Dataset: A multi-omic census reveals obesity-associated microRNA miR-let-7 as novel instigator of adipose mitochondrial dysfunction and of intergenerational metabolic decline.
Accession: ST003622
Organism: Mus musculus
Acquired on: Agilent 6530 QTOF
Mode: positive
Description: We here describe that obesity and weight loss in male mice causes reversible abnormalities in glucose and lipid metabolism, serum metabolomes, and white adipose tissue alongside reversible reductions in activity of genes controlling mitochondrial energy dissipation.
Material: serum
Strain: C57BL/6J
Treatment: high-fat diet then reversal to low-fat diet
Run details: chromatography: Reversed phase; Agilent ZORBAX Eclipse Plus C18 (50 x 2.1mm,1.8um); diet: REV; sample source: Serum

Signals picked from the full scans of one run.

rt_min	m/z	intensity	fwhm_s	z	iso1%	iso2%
3.45	223.992	1.2e3	5	-	-	-
3.45	68.994	1.1e3	5	-	-	-
3.45	159.002	1.0e3	2	-	-	-
3.45	173.079	9.8e2	3	-	-	-
3.46	217.105	7.4e2	3	-	-	-
3.46	505.224	3.4e3	3	1	32	-
3.46	194.117	2.9e3	7	-	-	-
3.48	378.134	2.5e3	3	-	-	-
3.49	781.189	8.0e2	2	-	-	-
3.49	266.011	2.7e3	4	-	-	-
3.49	265.816	1.6e3	2	3	45	-
3.49	534.189	1.5e3	2	-	-	-
3.49	105.066	1.4e3	3	-	-	-
3.49	520.202	1.0e3	2	-	-	-
3.49	119.078	1.0e3	3	-	-	-
3.49	189.075	8.1e2	2	-	-	-
3.49	397.112	6.9e2	2	-	-	-
3.50	385.083	2.1e3	3	1	28	-
3.50	550.163	1.7e3	2	1	56	-
3.50	79.054	1.4e3	1	-	-	-
3.50	369.112	1.4e3	2	-	-	-
3.50	572.145	1.4e3	2	-	-	-
3.50	398.219	1.1e3	1	-	-	-
3.50	204.040	8.6e2	3	-	-	-
3.50	407.064	8.5e2	3	-	-	-
3.50	556.174	6.8e2	2	-	-	-
3.50	210.052	2.2e3	4	-	-	-
3.50	250.039	1.3e3	3	-	-	-
3.50	190.108	1.1e3	2	-	-	-
3.50	148.077	9.2e2	4	-	-	-
3.51	298.114	6.9e2	1	-	-	-
3.51	195.124	6.8e2	4	-	-	-
3.52	132.101	2.0e3	11	-	-	-
3.52	89.008	7.2e2	3	-	-	-
3.52	167.016	1.3e3	4	-	-	-
3.54	167.012	1.5e3	8	-	-	-
3.54	68.995	1.0e3	4	-	-	-
3.54	321.059	8.9e2	3	-	-	-
3.54	186.078	8.7e2	4	-	-	-
3.55	250.093	3.3e3	3	-	-	-
3.55	156.041	1.2e3	5	-	-	-
3.55	98.982	1.0e3	4	-	-	-
3.55	130.964	7.8e2	4	-	-	-
3.55	305.086	1.5e3	4	-	-	-
3.55	217.105	7.5e2	3	-	-	-
3.55	177.101	7.4e2	3	-	-	-
3.56	173.077	1.1e3	3	-	-	-
3.56	419.314	9.1e2	13	-	-	-
3.56	100.182	6.7e2	4	-	-	-
3.56	329.142	1.4e3	7	-	-	-
3.56	311.073	1.1e3	2	-	-	-
3.56	155.010	7.9e2	2	-	-	-
3.56	441.294	7.0e2	6	-	-	-
3.57	487.734	1.5e3	2	2	57	-
3.57	241.029	1.4e3	2	-	-	-
3.57	417.702	3.0e3	2	2	62	-
3.57	418.694	2.3e3	2	2	46	-
3.57	425.686	2.2e3	2	-	-	-
3.57	555.278	1.2e3	2	-	-	-
3.57	866.334	1.1e3	2	-	-	-
3.57	856.378	1.0e3	2	-	-	-
3.57	530.135	9.7e2	2	-	-	-
3.57	433.168	9.3e2	2	-	-	-
3.57	197.035	7.5e2	3	-	-	-
3.57	362.189	6.8e2	2	-	-	-
3.58	373.036	3.4e3	2	-	-	-
3.58	265.080	3.1e3	2	-	-	-
3.58	343.084	2.1e3	2	-	-	-
3.58	117.055	1.6e3	2	-	-	-
3.58	436.088	1.2e3	2	-	-	-
3.58	850.362	9.2e2	1	-	-	-
3.59	393.136	1.0e3	3	-	-	-
3.59	81.034	7.4e2	2	-	-	-
3.59	99.043	1.4e3	3	-	-	-
3.59	71.050	1.4e3	3	-	-	-
3.60	237.088	2.5e3	2	-	-	-
3.60	267.097	1.8e3	2	-	-	-
3.60	943.991	1.5e3	24	-	-	-
3.60	109.076	9.0e2	6	-	-	-
3.60	100.184	7.3e2	1	-	-	-
3.60	378.140	7.1e2	4	-	-	-
3.60	370.162	1.5e3	2	-	-	-
3.61	221.093	1.3e3	2	-	-	-
3.61	223.989	1.3e3	24	-	-	-
3.61	176.094	1.1e3	4	-	-	-
3.61	130.045	1.0e3	9	-	-	-
3.61	318.152	4.1e3	2	-	-	-
3.61	136.050	1.9e3	14	-	-	-
3.61	355.080	1.7e3	3	-	-	-
3.61	159.969	1.1e3	10	-	-	-
3.62	116.071	2.4e3	3	-	-	-
3.62	132.101	2.2e3	14	-	-	-
3.62	355.074	1.7e3	3	-	-	-
3.62	924.014	1.5e3	36	-	-	-
3.62	310.130	1.3e3	8	-	-	-
3.62	123.058	9.9e2	2	-	-	-
3.62	142.963	7.1e2	7	-	-	-
3.62	140.961	7.0e2	4	-	-	-
3.62	145.048	2.1e3	35	-	-	-
3.62	345.987	1.5e3	2	-	-	-
3.62	201.995	1.5e3	3	-	-	-
3.62	176.091	1.4e3	3	-	-	-
3.62	276.006	1.2e3	2	-	-	-
3.62	310.037	1.0e3	2	-	-	-
3.62	214.048	9.2e2	2	-	-	-
3.62	207.988	8.7e2	4	-	-	-
3.63	108.962	1.0e3	4	-	-	-
3.63	89.007	7.4e2	6	-	-	-
3.64	179.990	3.0e3	25	-	-	-
3.64	142.960	1.0e3	3	-	-	-
3.64	179.122	1.0e3	4	-	-	-
3.64	200.997	7.2e2	1	-	-	-
3.65	173.079	1.8e3	9	-	-	-
3.65	90.009	7.9e2	8	-	-	-
3.65	224.126	1.1e3	11	-	-	-
3.65	268.116	9.7e2	3	-	-	-
3.65	124.086	7.8e2	11	-	-	-
3.65	152.025	6.8e2	1	-	-	-
3.66	226.128	1.9e3	2	-	-	-
3.66	219.135	1.8e3	1	-	-	-
3.66	262.165	1.5e3	2	-	-	-
3.66	774.413	1.0e3	1	-	-	-
3.66	197.997	8.3e2	6	-	-	-
3.66	113.964	7.2e2	7	-	-	-
3.67	291.099	2.0e3	2	-	-	-
3.67	291.159	1.6e3	2	-	-	-
3.67	149.987	8.9e2	23	-	-	-
3.67	394.130	8.1e2	3	-	-	-
3.67	296.171	7.7e2	3	-	-	-
3.67	156.042	1.5e3	8	-	-	-
3.67	365.197	1.3e3	2	-	-	-
3.67	143.994	7.2e2	3	-	-	-
3.67	184.987	6.8e2	6	-	-	-
3.68	275.077	1.3e3	2	-	-	-
3.68	407.105	2.8e3	3	-	-	-
3.69	167.012	1.4e3	22	-	-	-
3.69	393.143	9.7e2	2	-	-	-
3.69	124.085	8.1e2	5	-	-	-
3.70	272.111	3.4e3	3	1	22	-
3.70	221.092	1.9e3	5	-	-	-
3.70	173.076	1.3e3	3	-	-	-
3.70	207.985	8.6e2	4	-	-	-
3.70	160.098	6.9e2	3	-	-	-
3.70	246.143	1.5e3	2	-	-	-
3.70	90.508	1.2e3	8	-	-	-
3.71	158.962	2.6e3	25	-	-	-
3.71	167.014	1.5e3	3	-	-	-
3.71	182.085	1.3e3	3	-	-	-
3.71	229.071	1.2e3	2	-	-	-
3.71	208.135	9.9e2	3	-	-	-
3.71	167.091	8.7e2	2	-	-	-
3.71	161.080	7.5e2	2	-	-	-
3.71	256.079	1.8e3	3	-	-	-
3.71	382.077	9.7e2	3	-	-	-
3.72	106.086	2.8e3	9	-	-	-
3.72	330.012	8.6e2	2	-	-	-
3.72	181.987	7.7e2	9	-	-	-
3.72	186.077	7.5e2	6	-	-	-
3.72	436.199	1.3e3	2	-	-	-
3.72	460.193	1.1e3	2	-	-	-
3.72	199.144	1.0e3	5	-	-	-
3.72	130.968	7.3e2	4	-	-	-
3.73	122.964	1.9e3	22	-	-	-
3.73	230.139	9.7e2	2	-	-	-
3.73	90.008	9.5e2	6	-	-	-
3.73	359.191	1.8e3	2	-	-	-
3.73	142.960	7.6e2	13	-	-	-
3.74	280.141	3.7e3	2	-	-	-
3.74	318.161	1.1e3	2	-	-	-
3.74	109.076	8.8e2	22	-	-	-
3.74	102.080	7.7e2	4	-	-	-
3.74	184.983	7.3e2	9	-	-	-
3.75	227.103	1.2e3	2	-	-	-
3.75	91.504	6.8e2	4	-	-	-
3.75	252.073	1.8e3	2	-	-	-
3.75	130.043	1.1e3	3	-	-	-
3.76	216.086	3.8e3	1	-	-	-
3.76	178.053	3.2e3	2	-	-	-
3.76	406.092	7.8e2	2	-	-	-
3.76	133.086	3.7e3	2	-	-	-
3.76	177.111	2.0e3	3	-	-	-
3.76	234.086	1.3e3	3	-	-	-
3.76	125.025	1.3e3	2	-	-	-
3.76	198.081	7.6e2	2	-	-	-
3.77	89.060	3.2e3	2	-	-	-
3.77	177.113	1.9e3	4	-	-	-
3.77	240.180	1.4e3	2	-	-	-
3.77	107.070	9.2e2	3	-	-	-
3.77	151.096	8.1e2	5	-	-	-
3.77	45.034	7.8e2	4	-	-	-
3.77	274.172	1.9e3	2	-	-	-
3.77	924.009	1.3e3	3	-	-	-
3.77	395.145	7.3e2	1	-	-	-
3.77	333.172	7.0e2	3	-	-	-
3.78	203.140	1.9e3	2	-	-	-
3.78	191.090	3.9e3	2	-	-	-
3.78	124.028	1.7e3	2	-	-	-
3.78	293.056	1.4e3	1	-	-	-
3.79	163.096	3.4e3	2	-	-	-
3.79	484.758	2.1e3	2	-	-	-
3.79	103.040	1.7e3	3	-	-	-
3.79	132.012	1.3e3	2	-	-	-
3.80	110.011	1.2e3	5	-	-	-
3.80	263.019	9.0e2	2	-	-	-
3.80	472.177	8.7e2	1	-	-	-
3.80	417.061	2.7e3	2	-	-	-
3.80	601.300	1.9e3	2	2	68	-
3.80	269.040	1.9e3	2	-	-	-
3.80	279.132	1.8e3	3	-	-	-
3.80	637.179	7.0e2	1	-	-	-
3.80	198.110	6.9e2	2	-	-	-
3.80	127.040	6.8e2	7	-	-	-
3.81	451.134	3.0e3	2	-	-	-
3.81	245.065	1.2e3	2	-	-	-
3.81	151.036	1.1e3	17	-	-	-
3.81	187.092	7.1e2	2	-	-	-
3.82	340.197	4.2e3	2	-	-	-
3.82	365.158	4.1e3	2	-	-	-
3.82	547.237	3.4e3	2	2	69	-
3.82	532.262	3.2e3	2	2	58	-
3.82	362.179	2.7e3	2	-	-	-
3.82	356.227	2.6e3	2	-	-	-
3.82	539.251	2.3e3	3	2	51	-
3.82	355.170	2.2e3	2	3	53	-
3.82	542.258	1.3e3	2	-	-	-
3.82	521.456	1.2e3	2	-	-	-
3.82	347.189	1.1e3	1	-	-	-
3.82	429.150	1.0e3	3	-	-	-
3.82	558.227	9.6e2	2	-	-	-
3.82	247.138	2.0e3	2	-	-	-
3.82	272.169	1.4e3	4	-	-	-
3.82	90.506	1.2e3	4	-	-	-
3.82	219.120	1.2e3	2	-	-	-
3.82	200.144	8.9e2	3	-	-	-
3.83	355.095	1.6e3	2	-	-	-
3.83	207.112	1.5e3	3	-	-	-
3.83	110.015	1.2e3	4	-	-	-
3.83	399.104	1.6e3	3	-	-	-
3.83	312.680	1.0e3	2	-	-	-
3.83	140.961	7.3e2	7	-	-	-
3.84	480.221	1.5e3	2	-	-	-
3.84	207.986	9.1e2	12	-	-	-
3.84	113.963	7.2e2	12	-	-	-
3.84	261.139	8.8e2	2	-	-	-
3.85	405.199	2.3e3	2	1	38	-
3.85	102.127	1.3e3	10	-	-	-
3.86	121.140	3.7e3	7	-	-	-
3.86	140.068	3.6e3	4	-	-	-
3.86	194.117	1.2e3	2	-	-	-
3.86	195.992	9.0e2	1	-	-	-
3.86	151.036	8.2e2	5	-	-	-
3.86	199.144	2.5e3	9	-	-	-
3.86	194.122	9.8e2	3	-	-	-
3.86	61.036	6.8e2	5	-	-	-
3.87	368.096	3.2e3	2	1	25	-
3.87	433.749	9.2e2	2	-	-	-
3.87	88.510	7.4e2	11	-	-	-
3.87	102.080	7.3e2	6	-	-	-
3.88	263.078	6.6e2	3	-	-	-
3.88	254.137	4.2e3	4	-	-	-
3.88	85.029	8.5e2	4	-	-	-
3.89	173.081	2.3e3	2	-	-	-
3.89	138.965	8.1e2	7	-	-	-
3.89	180.993	7.5e2	6	-	-	-
3.89	81.938	1.5e3	31	-	-	-
3.89	144.063	7.0e2	4	-	-	-
3.90	157.084	2.0e3	2	-	-	-
3.90	154.968	1.0e3	8	-	-	-
3.90	194.117	1.0e3	2	-	-	-
3.90	149.988	7.7e2	3	-	-	-
3.91	121.140	3.5e3	2	-	-	-
3.91	495.157	2.9e3	2	1	26	-
3.91	196.121	6.9e2	3	-	-	-
3.91	110.010	1.1e3	12	-	-	-
3.91	195.996	1.0e3	9	-	-	-
3.92	322.130	7.8e2	3	-	-	-
3.92	274.126	7.2e2	2	-	-	-
3.92	247.114	1.0e3	5	-	-	-
3.92	1041.433	9.7e2	2	-	-	-
3.93	445.121	4.3e3	2	-	-	-
3.93	400.253	1.2e3	2	-	-	-
3.93	143.995	8.5e2	8	-	-	-
3.93	253.065	7.5e2	2	-	-	-
3.93	524.246	7.3e2	2	-	-	-
3.93	316.137	3.5e3	2	-	-	-
3.93	461.086	1.4e3	2	-	-	-
3.93	145.049	1.4e3	6	-	-	-
3.94	324.165	4.0e3	2	-	-	-
3.94	156.041	1.5e3	5	-	-	-
3.94	406.204	1.5e3	2	-	-	-
3.94	250.112	2.1e3	2	-	-	-
3.94	136.050	1.9e3	4	-	-	-
3.94	330.082	1.7e3	3	-	-	-
3.94	115.085	8.5e2	4	-	-	-
3.94	159.970	8.2e2	9	-	-	-
3.94	124.088	7.8e2	3	-	-	-
3.95	171.112	2.0e3	2	-	-	-
3.95	188.087	1.9e3	2	-	-	-
3.95	149.986	1.3e3	2	-	-	-
3.95	229.154	1.3e3	5	-	-	-
3.95	124.086	7.9e2	8	-	-	-
3.96	298.098	4.1e3	1	-	-	-
3.96	231.169	2.9e3	2	-	-	-
3.96	443.129	1.3e3	2	-	-	-
3.96	310.174	1.1e3	2	-	-	-
3.96	143.115	9.0e2	2	-	-	-
3.96	151.037	8.7e2	5	-	-	-
3.96	389.133	8.7e2	3	-	-	-
3.96	128.068	7.4e2	3	-	-	-
3.96	421.147	4.3e3	2	-	-	-
3.96	201.073	2.0e3	2	-	-	-
3.96	349.140	1.8e3	3	1	21	-
3.96	68.994	1.1e3	10	-	-	-
3.96	943.998	8.3e2	7	-	-	-
3.96	224.128	7.0e2	3	-	-	-
3.97	276.179	2.1e3	2	-	-	-
3.97	195.124	1.7e3	3	-	-	-
3.97	177.112	1.4e3	2	-	-	-
3.97	60.046	9.2e2	4	-	-	-
3.97	131.929	7.8e2	5	-	-	-
3.98	133.086	3.6e3	4	-	-	-
3.98	89.060	2.2e3	3	-	-	-
3.98	139.053	1.9e3	2	-	-	-
3.98	828.253	1.6e3	2	-	-	-
3.98	151.033	7.8e2	9	-	-	-
3.98	151.096	7.2e2	4	-	-	-
3.98	323.102	2.3e3	2	-	-	-
3.98	284.205	1.4e3	3	-	-	-
3.98	828.091	1.4e3	4	3	76	-
3.98	710.215	1.3e3	2	-	-	-
3.98	621.323	1.1e3	2	-	-	-
3.98	159.002	1.0e3	2	-	-	-
3.98	203.090	8.2e2	3	-	-	-
3.98	145.083	7.8e2	1	-	-	-
3.98	207.988	7.5e2	5	-	-	-
3.99	709.933	1.6e3	2	-	-	-
3.99	206.045	1.4e3	2	-	-	-
3.99	304.087	1.4e3	2	-	-	-
3.99	924.010	1.1e3	10	-	-	-
3.99	412.556	9.9e2	2	-	-	-
3.99	993.514	6.9e2	2	-	-	-
3.99	321.152	2.9e3	3	-	-	-
3.99	223.115	2.8e3	1	-	-	-
3.99	413.142	2.0e3	2	-	-	-
3.99	242.012	1.4e3	1	-	-	-
3.99	827.923	9.9e2	2	-	-	-
3.99	116.072	7.6e2	2	-	-	-
3.99	130.054	7.2e2	2	-	-	-
3.99	142.960	6.9e2	5	-	-	-
4.00	115.076	2.7e3	2	-	-	-
4.00	129.056	1.6e3	2	-	-	-
4.00	316.196	1.6e3	3	-	-	-
4.00	111.046	1.1e3	2	-	-	-
4.00	298.187	7.3e2	3	-	-	-
4.00	585.797	3.2e3	2	2	70	-
4.00	178.117	1.7e3	2	-	-	-
4.01	565.186	1.4e3	1	-	-	-
4.02	307.129	1.4e3	2	-	-	-
4.02	77.039	9.7e2	2	-	-	-
4.02	160.092	4.3e3	2	-	-	-
4.02	463.108	4.2e3	2	-	-	-
4.02	740.357	3.7e3	2	2	92	-
4.02	841.323	3.4e3	1	-	-	-
4.02	305.023	3.0e3	1	-	-	-
4.02	651.225	2.5e3	1	-	-	-
4.02	140.068	2.5e3	2	-	-	-
4.02	511.135	2.2e3	1	-	-	-
4.02	116.061	1.6e3	2	-	-	-
4.02	119.069	1.6e3	2	-	-	-
4.02	637.238	1.5e3	1	-	-	-
4.02	444.250	1.5e3	2	-	-	-
4.02	786.163	1.2e3	5	-	-	-
4.02	505.116	1.2e3	2	-	-	-
4.02	217.101	9.9e2	3	-	-	-
4.02	1006.900	7.8e2	2	-	-	-
4.03	493.909	2.6e3	3	-	-	-
4.03	131.070	2.3e3	2	-	-	-
4.03	221.098	8.7e2	2	-	-	-
4.03	415.045	8.4e2	2	-	-	-
4.03	1013.947	9.7e2	2	-	-	-
4.04	917.896	3.6e3	3	2	109	-
4.04	612.269	3.6e3	3	3	70	-
4.04	450.216	3.5e3	3	-	-	-
4.04	920.900	1.9e3	2	-	-	-
4.04	925.381	1.6e3	2	-	-	-
4.04	284.139	1.0e3	2	-	-	-
4.05	449.965	3.7e3	2	-	-	-
4.05	844.313	2.5e3	2	1	38	-
4.05	661.325	1.9e3	3	1	32	-
4.05	459.698	1.8e3	3	-	-	-
4.05	456.451	1.6e3	2	-	-	-
4.05	866.295	1.3e3	2	1	46	-
4.05	593.610	1.1e3	3	3	93	-
4.05	617.257	1.1e3	2	-	-	-
4.05	923.872	9.5e2	2	2	86	-
4.05	370.958	9.3e2	2	-	-	-
4.05	619.942	8.9e2	2	-	-	-
4.05	463.696	4.1e3	2	2	34	-
4.05	455.956	3.0e3	3	-	-	-
4.05	456.205	2.7e3	2	-	-	-
